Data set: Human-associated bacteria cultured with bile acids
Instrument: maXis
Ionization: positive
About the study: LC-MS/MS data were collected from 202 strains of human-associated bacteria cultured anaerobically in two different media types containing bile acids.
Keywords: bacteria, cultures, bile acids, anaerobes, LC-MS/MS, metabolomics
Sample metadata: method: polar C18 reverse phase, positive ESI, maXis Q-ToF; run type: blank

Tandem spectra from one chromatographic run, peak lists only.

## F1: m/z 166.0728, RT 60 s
strong (>30%): 84.941 120.065
medium (5-30%): 103.035 124.072 102.952 135.071 105.040 130.963 104.037 156.929 120.963 91.032 79.033 147.013 98.936 121.067
weak (<5%): 92.033 116.950 80.926

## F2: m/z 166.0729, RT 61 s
strong (>30%): 120.065 84.940 103.036
medium (5-30%): 102.952 91.034 142.967 79.034 134.119 80.947 149.895 133.915 86.979 93.050 80.922 92.037 118.925 140.939 85.945
weak (<5%): 94.046 123.078

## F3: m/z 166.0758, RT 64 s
strong (>30%): 84.940 103.037
medium (5-30%): 120.063 91.035 80.926 102.931 133.025 98.957
weak (<5%): 121.072 142.000 150.957 105.024 108.951 124.961

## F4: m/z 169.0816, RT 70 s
strong (>30%): 84.941
medium (5-30%): 126.935 85.020 103.034 97.973 84.918 149.008 120.936 98.043 129.971 115.923 85.943 89.889
weak (<5%): 86.933

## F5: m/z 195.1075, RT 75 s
strong (>30%): 135.028 107.031
medium (5-30%): 156.947 98.040 120.939 141.953 172.933 178.905 154.916 193.086 136.916 91.032 155.904 168.908 152.940 169.123 174.961 135.078 120.065 119.033 96.924 133.927

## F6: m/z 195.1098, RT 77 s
strong (>30%): 135.028 107.031
medium (5-30%): 136.032 118.926 124.095 151.047 98.034 86.935 100.967 170.961 121.085 141.125 77.017 83.963 164.036 154.883 155.103 108.928 174.971 185.916 151.938 166.933

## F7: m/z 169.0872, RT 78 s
strong (>30%): 84.940
medium (5-30%): 80.923 159.965 102.951 114.951 98.958 105.017 105.943 104.042 134.927 149.924
weak (<5%): 115.956 109.057

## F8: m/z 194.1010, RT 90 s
strong (>30%): 135.029
medium (5-30%): 194.104 98.041 168.905 107.031 145.902 117.039 104.986
weak (<5%): 103.037

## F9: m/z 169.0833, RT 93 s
strong (>30%): 84.939
medium (5-30%): 102.950 106.979 91.037 81.050 135.075 108.047 90.957 88.932 97.972 96.987 111.035 125.966 98.958 152.936

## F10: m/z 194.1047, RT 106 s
strong (>30%): 135.028 107.033
medium (5-30%): 194.108 122.004 100.914 146.031 123.954 93.013 104.941 169.042 129.920 102.935 157.943 119.924 119.030 136.977 182.899 152.990 154.053 154.927

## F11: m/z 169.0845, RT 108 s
strong (>30%): 84.940
medium (5-30%): 102.952 96.066 148.960 122.063 169.087 103.039 98.040 134.927 78.978 79.032 85.943 86.936 88.888 153.002
weak (<5%): 79.981 116.951

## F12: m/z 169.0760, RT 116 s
strong (>30%): 84.940
medium (5-30%): 90.886 80.924 82.959 154.924 114.989 88.937 147.999 138.946 98.038 138.048 157.009 150.902

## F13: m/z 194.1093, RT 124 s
strong (>30%): 135.029 107.032
medium (5-30%): 108.036 136.031 148.953 174.971 126.923 84.941 87.924 123.947 151.899 97.975 150.918 98.043 85.945 148.929 194.106 147.007 92.923 101.947 166.922 132.941

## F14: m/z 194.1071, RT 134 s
strong (>30%): 107.032 135.028
medium (5-30%): 100.058 136.033 133.925 98.050 92.025 194.105 120.061 138.920 180.909 102.930
weak (<5%): 137.033 137.006 108.034 137.117

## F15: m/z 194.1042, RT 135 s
strong (>30%): 135.028 107.032
medium (5-30%): 194.107 108.035 136.032 105.050 152.938
weak (<5%): 137.034 109.035 131.937 150.920 134.925 100.912 180.937 103.939 103.000 144.921 82.915 128.872 170.947 117.945 140.901

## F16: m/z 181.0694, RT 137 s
strong (>30%): 97.950
medium (5-30%): 84.940 95.955 120.939 141.944 83.031 94.972 118.923 100.925 166.068 112.936 131.961 100.981 113.936 138.932 158.893 132.932 141.082 89.919 86.916

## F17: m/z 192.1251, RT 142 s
strong (>30%): 135.028
medium (5-30%): 107.033 105.052 84.939 146.050 168.913 108.900 126.947 136.032 98.984 175.017
weak (<5%): 123.946 142.989 181.065 144.941 93.048 122.951 116.953 131.912 88.933 186.921 82.920

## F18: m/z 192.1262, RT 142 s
strong (>30%): 135.030 107.031
medium (5-30%): 105.051 116.951 168.904 84.942 105.011 133.051 147.940 132.987 171.004 114.901 130.021 147.101 77.017 113.947
weak (<5%): 140.900

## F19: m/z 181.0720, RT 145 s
strong (>30%): 97.951
medium (5-30%): 113.945 176.969 131.958 158.954 100.915 134.928 96.954 140.943 136.940 98.043 80.925 152.937 95.953 119.942
weak (<5%): 99.917

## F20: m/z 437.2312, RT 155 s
strong (>30%): 437.235
medium (5-30%): 332.390 296.813 311.830 315.885 161.059 172.931 336.012 363.047 237.109 109.055 136.063 351.435 271.180 284.865 232.900
weak (<5%): 169.973 154.033 248.888 364.926 233.977 353.391

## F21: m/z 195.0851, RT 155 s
strong (>30%): 107.031 135.028
medium (5-30%): 162.913 84.940 82.914 144.921 166.932 81.048 156.946 169.114 193.066 164.915 105.051 136.102 112.906 128.092 188.917 136.030 160.946 88.931 91.035

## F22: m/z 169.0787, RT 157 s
strong (>30%): 84.939
medium (5-30%): 83.043 111.022 130.940 124.958 116.972 110.045 113.019 129.995 138.942 140.931
weak (<5%): 118.910 110.960 115.036

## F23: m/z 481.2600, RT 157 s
strong (>30%): 481.260
medium (5-30%): 472.223 86.078 417.845 160.965 165.057 342.994 434.965 346.927 344.954 470.258 207.071 162.988 320.868 369.197 171.063 348.865 212.983 339.854 220.921 225.031 96.979

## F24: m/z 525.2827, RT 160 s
strong (>30%): 525.285
medium (5-30%): 227.141 366.153 462.052 404.848 402.003 136.063 435.503 425.217 502.175 344.334 247.118 229.970 364.093 248.927 344.031 346.893 348.023 468.956 112.071 283.854 294.133

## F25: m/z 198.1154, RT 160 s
strong (>30%): 91.035
medium (5-30%): 176.967 158.956 140.945 92.040 154.058 154.924 149.945 128.937 143.939 161.082 141.126 172.023 95.027 180.087 89.920 195.903 193.017
weak (<5%): 87.925 186.978 84.944 155.963

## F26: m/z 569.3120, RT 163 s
strong (>30%): 569.310
medium (5-30%): 129.089 466.294 169.176 80.928 379.190 242.172 288.995 315.043 422.808 450.759 84.062 429.016 431.392 207.101 412.963 368.891 366.883 464.199 380.835 148.013 235.098

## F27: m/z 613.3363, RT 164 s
strong (>30%): 613.339
medium (5-30%): 207.105 86.080 195.115 420.232 122.053 202.115 129.085 111.039 453.061 167.104 189.074 390.791 428.441 242.898 368.722 496.083 584.299 128.937 368.859 417.760 187.131

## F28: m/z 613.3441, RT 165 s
strong (>30%): 613.342
medium (5-30%): 533.846 494.856 86.044 490.783 177.087 321.110 438.980 339.869 479.268 320.674 420.379 380.863 474.763 242.908 240.116 535.301 100.032 129.087 229.143 312.014 610.384

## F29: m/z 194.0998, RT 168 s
strong (>30%): 135.028 107.032
medium (5-30%): 98.045 136.034 194.102 114.994 102.954 131.067 162.077 124.973 133.049 192.157 138.990 176.090 108.035 177.007 168.911 166.073 174.972 96.061 141.956 122.996

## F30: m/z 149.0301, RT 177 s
strong (>30%): 132.998 84.942 75.006 81.024 149.034 102.985 105.989 94.046 86.986
medium (5-30%): 106.977 88.972 133.029 134.992 121.059 99.930 98.983 83.956 124.000 83.909 118.886 142.987 97.974

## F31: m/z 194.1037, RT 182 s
strong (>30%): 135.026 107.030
medium (5-30%): 105.030 92.881 102.930 95.035 105.055 77.017 109.940 162.992 110.959 97.971 176.889 151.034 194.104 186.953 85.924 136.058

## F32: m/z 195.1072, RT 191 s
strong (>30%): 135.029 107.032
medium (5-30%): 136.926 136.036 91.037 121.012 84.938 98.041 108.030 142.923 86.944 95.070 116.914 126.954
weak (<5%): 108.911 106.946 149.923 133.080

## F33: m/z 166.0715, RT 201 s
strong (>30%): 84.940
medium (5-30%): 124.072 120.063 102.950 152.007 156.959 134.980 91.036 98.969 112.034 144.999
weak (<5%): 126.067 82.047 118.050 103.035 157.998 121.071 153.864 157.005

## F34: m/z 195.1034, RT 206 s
strong (>30%): 135.029 107.032
medium (5-30%): 91.034 136.035 174.971 115.025 97.956 172.939 110.039 159.022 169.125 170.914 153.032 138.963 163.069 162.884
weak (<5%): 138.934 170.011 92.872 137.028

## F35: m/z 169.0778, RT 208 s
strong (>30%): 84.940
medium (5-30%): 114.932 152.969 88.935 135.012 137.016 154.973 128.969 150.922 115.952 152.069 111.061 102.950

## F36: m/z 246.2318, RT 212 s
strong (>30%): 246.235 106.066
medium (5-30%): 228.220 110.047 177.929 196.937 144.966 104.053 143.984 84.939 135.029 125.073 148.885 231.041 118.928 187.013 140.902 150.884 103.964 146.017 193.025 98.040

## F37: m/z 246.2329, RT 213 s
strong (>30%): 246.233
medium (5-30%): 88.057 228.220 106.070 102.072
weak (<5%): 176.883 198.911 97.087 165.065 98.041 147.048 189.927 154.956 98.967 219.010 170.085 85.080 134.905 136.900 189.020 123.062 229.213

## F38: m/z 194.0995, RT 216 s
strong (>30%): 135.028 107.031
medium (5-30%): 136.030 108.034 95.031 135.076 176.974 167.027 91.035 106.030 131.056 94.058 97.975 175.021 105.051 123.007 136.979 184.906 118.905 98.957 147.019 186.920

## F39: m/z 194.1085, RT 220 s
strong (>30%): 135.029 107.032
medium (5-30%): 140.935 116.914 176.894 133.954 160.895 106.964 136.029 153.108 105.057

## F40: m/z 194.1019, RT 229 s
strong (>30%): 135.029 107.031
medium (5-30%): 79.036 98.042 136.031 132.029 118.893 143.956 133.050 150.036 138.936 149.997 108.039 84.941 146.031

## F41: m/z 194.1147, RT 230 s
strong (>30%): 135.028 107.030
medium (5-30%): 136.031 126.982 169.001 158.987 112.975 186.922 123.030 98.041 74.952
weak (<5%): 77.019 109.018

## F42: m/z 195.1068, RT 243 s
strong (>30%): 107.032 135.028
medium (5-30%): 98.041 116.916 91.033 84.940 143.937 161.943 148.994 124.096 98.953 155.968 136.940 77.018 108.035 113.925 169.909
weak (<5%): 185.057

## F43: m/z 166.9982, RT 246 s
strong (>30%): 84.940
medium (5-30%): 103.036 125.970 134.995 107.056 164.076 166.996 120.061 86.945 102.951 79.037 160.896
weak (<5%): 94.041

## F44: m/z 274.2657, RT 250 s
strong (>30%): 274.265
medium (5-30%): 256.253 88.056 106.069
weak (<5%): 257.260 230.241 102.074 84.941 197.017 242.882 89.059 207.013 214.921 159.061 228.222 229.217 158.913 212.224 118.890 204.915 249.089 256.167

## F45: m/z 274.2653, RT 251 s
strong (>30%): 274.265
medium (5-30%): 88.057 256.254 106.068 102.073
weak (<5%): 257.255 230.236 85.081 212.223 107.071 84.939 89.061

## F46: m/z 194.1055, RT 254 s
strong (>30%): 135.029 107.031
medium (5-30%): 105.051 136.033 97.974 172.941 79.993 136.905 135.076
weak (<5%): 84.940 186.922 154.950 83.909 91.033 120.926 176.091 141.007

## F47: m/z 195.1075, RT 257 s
strong (>30%): 135.028 107.032
medium (5-30%): 98.040 136.035 165.129 166.049 91.036 102.953 120.060 115.940 124.093 152.936 84.943 137.034 188.964

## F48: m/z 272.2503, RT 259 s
strong (>30%): 256.254 254.239 106.068 88.056
medium (5-30%): 257.255 212.232 258.975 255.241 176.928 86.044 100.062 214.914 223.070 230.235 157.002 265.897 270.272 228.966 171.951 101.052 114.074 180.915

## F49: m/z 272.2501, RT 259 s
strong (>30%): 88.056 254.239 106.070 256.255 272.251
medium (5-30%): 230.237 257.254 85.081 114.077 212.230 235.063 174.075 118.070 210.910 102.076 249.054 164.103 133.059 210.210 242.036 128.936 178.004

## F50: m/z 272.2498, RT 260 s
strong (>30%): 254.237
medium (5-30%): 100.057 86.041 272.248 256.252 88.057 255.241 106.068 212.222 95.066 226.156 261.019
weak (<5%): 118.073 156.060 204.920 158.911 97.019 139.994 249.009 104.055 84.931 204.998

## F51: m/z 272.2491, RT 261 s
strong (>30%): 254.238 100.058
medium (5-30%): 256.252 255.243 88.058 99.974 156.883 242.909 132.913 153.003 86.040 222.930 151.965 187.993 106.067 220.876 265.120 270.299 188.904 155.900 230.229
weak (<5%): 152.921

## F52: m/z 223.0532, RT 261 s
strong (>30%): 207.019 208.999 190.990
medium (5-30%): 167.978 159.018 114.931 132.910 135.885 101.931 191.019 98.951 176.965 152.939 210.999 102.930 189.005 209.997 84.939 196.962 210.022 189.032 213.777

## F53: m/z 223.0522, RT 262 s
strong (>30%): 209.000 207.021 190.988
medium (5-30%): 210.005 176.967 208.021 191.992 202.819 214.976 132.996 84.941 180.933 192.974 149.028 210.992 101.931 91.037 169.025 183.094 90.958 178.987
weak (<5%): 196.971

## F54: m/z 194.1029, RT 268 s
strong (>30%): 135.028 107.032
medium (5-30%): 135.908 181.123 136.027 169.116 137.092 110.063 129.968 184.011 92.879 97.980 109.941 108.037 95.028
weak (<5%): 82.914 150.923 118.939

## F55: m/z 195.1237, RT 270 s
strong (>30%): 107.032 135.027
medium (5-30%): 146.960 117.022 171.008 95.032 132.066 141.124 151.135 109.041 136.025

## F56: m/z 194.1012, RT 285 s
strong (>30%): 135.029
medium (5-30%): 107.032 100.930 108.036 103.036 152.066
weak (<5%): 138.997 136.032 104.988

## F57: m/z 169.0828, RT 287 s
strong (>30%): 84.940
medium (5-30%): 88.932 102.951 110.995 133.047 121.060 96.014 152.006 131.934 139.106 165.027 125.066 86.943 122.068

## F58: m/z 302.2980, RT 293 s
strong (>30%): 302.297
medium (5-30%): 284.293 106.068 102.075 258.270 88.056
weak (<5%): 214.095 233.944 237.107 107.036 176.886 144.913 166.040 140.057 164.903 160.904 264.137 245.946 285.291 176.105 219.905 196.859

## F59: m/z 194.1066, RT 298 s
strong (>30%): 135.027 107.030 194.105
medium (5-30%): 136.031 110.008 134.923 94.044
weak (<5%): 108.032 98.043 90.881

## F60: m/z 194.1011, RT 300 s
strong (>30%): 135.028 107.030
medium (5-30%): 138.988 154.058 108.037 157.981 152.987 80.030
weak (<5%): 176.878 178.062 81.940 176.963 173.031 81.913 122.904 129.020 149.989 98.041 168.063 133.049

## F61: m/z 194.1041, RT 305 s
strong (>30%): 135.028 107.032
medium (5-30%): 194.104 129.008 170.946 152.876 162.882
weak (<5%): 140.993 102.013 84.939 162.063 103.036 188.908 108.035 134.047 164.017 189.026 154.925 136.032 109.058 77.018 76.905

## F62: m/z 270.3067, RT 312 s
strong (>30%): 270.307 186.209
medium (5-30%): 102.110
weak (<5%): 184.191 150.925 100.092 256.140 186.931 187.214 109.082 186.103 188.221 186.144 90.955 85.080 91.037 152.938 225.034 227.051 128.969 267.101 204.127

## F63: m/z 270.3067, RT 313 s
strong (>30%): 270.307 186.208
medium (5-30%): 102.109
weak (<5%): 187.208 85.082 185.199 174.884 184.194 172.031 109.046 221.034 131.001 163.059 186.239 160.909 158.909 222.928 181.085 234.955 245.079 253.091 227.120
